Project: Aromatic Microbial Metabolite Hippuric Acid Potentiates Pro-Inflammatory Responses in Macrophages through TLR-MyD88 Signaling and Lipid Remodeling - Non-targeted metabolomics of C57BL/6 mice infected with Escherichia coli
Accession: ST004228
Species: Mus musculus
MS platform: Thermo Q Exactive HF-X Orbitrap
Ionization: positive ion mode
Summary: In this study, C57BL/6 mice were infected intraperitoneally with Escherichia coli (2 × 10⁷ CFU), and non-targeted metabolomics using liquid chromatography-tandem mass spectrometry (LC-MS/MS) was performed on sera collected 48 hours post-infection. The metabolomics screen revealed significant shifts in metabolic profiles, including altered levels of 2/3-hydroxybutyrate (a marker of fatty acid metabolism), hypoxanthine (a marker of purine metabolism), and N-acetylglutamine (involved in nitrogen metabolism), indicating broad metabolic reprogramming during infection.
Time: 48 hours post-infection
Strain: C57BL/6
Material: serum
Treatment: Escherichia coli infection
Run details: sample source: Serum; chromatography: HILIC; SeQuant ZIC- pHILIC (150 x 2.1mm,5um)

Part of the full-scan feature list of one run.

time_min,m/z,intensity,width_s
24.43,279.1597,2.8e6,87
24.49,104.1073,2.6e6,145
24.51,194.0852,5.0e6,36
24.51,59.0608,1.2e6,79
24.53,171.1133,6.8e6,7
24.53,168.1236,5.1e6,13
24.63,88.0760,3.7e6,39
24.65,194.0852,5.3e6,10
24.65,141.1139,5.1e6,23
24.68,114.0918,6.2e6,15
24.74,114.0918,6.2e6,7
24.84,194.0852,5.3e6,7
24.84,173.0814,1.0e6,524
24.86,168.1236,5.4e6,10
24.87,195.1233,5.9e6,71
24.87,141.1139,5.1e6,15
24.87,118.0866,3.1e6,39
24.87,172.1337,2.0e6,17
24.89,152.1286,2.4e6,31
24.91,190.1079,3.0e6,18
24.95,86.0603,7.7e5,369
24.97,61.0400,2.1e6,10
24.99,114.0917,6.1e6,13
25.03,168.1235,5.4e6,17
25.03,141.1139,5.3e6,13
25.05,194.0852,5.3e6,7
25.05,59.0607,9.6e5,6
25.09,217.1076,2.8e6,67
25.12,88.0760,3.9e6,17
25.16,61.0400,2.2e6,13
25.24,168.1235,5.1e6,6
25.24,118.0866,3.4e6,6
25.26,141.1139,4.9e6,8
25.26,190.1079,3.4e6,21
25.28,172.1336,2.0e6,31
25.28,83.0606,1.2e6,15
25.33,130.1595,6.6e6,17
25.33,194.0851,5.2e6,7
25.33,141.1139,5.0e6,5
25.35,114.0917,6.3e6,23
25.39,118.0866,3.5e6,14
25.39,104.1073,3.5e6,38
25.45,88.0760,3.8e6,41
25.45,61.0400,2.3e6,17
25.47,194.0852,5.8e6,11
25.54,118.0866,3.0e6,6
25.56,195.1233,5.9e6,10
25.56,190.1079,3.2e6,8
25.56,61.0400,2.4e6,7
25.62,194.0851,5.7e6,8
25.62,141.1139,5.0e6,11
25.62,172.1336,1.9e6,8
25.70,190.1079,3.4e6,8
25.72,118.0866,3.3e6,9
25.74,89.0600,9.1e5,333
25.76,195.1232,6.0e6,9
25.76,114.0917,5.9e6,6
25.76,61.0400,2.3e6,11
25.77,194.0851,5.8e6,6
25.83,114.0917,6.0e6,23
25.87,135.1018,6.7e6,5
25.87,190.1079,3.2e6,10
25.87,118.0866,3.1e6,7
25.89,104.1073,2.5e6,13
25.93,152.1285,2.6e6,13
25.93,61.0400,2.0e6,6
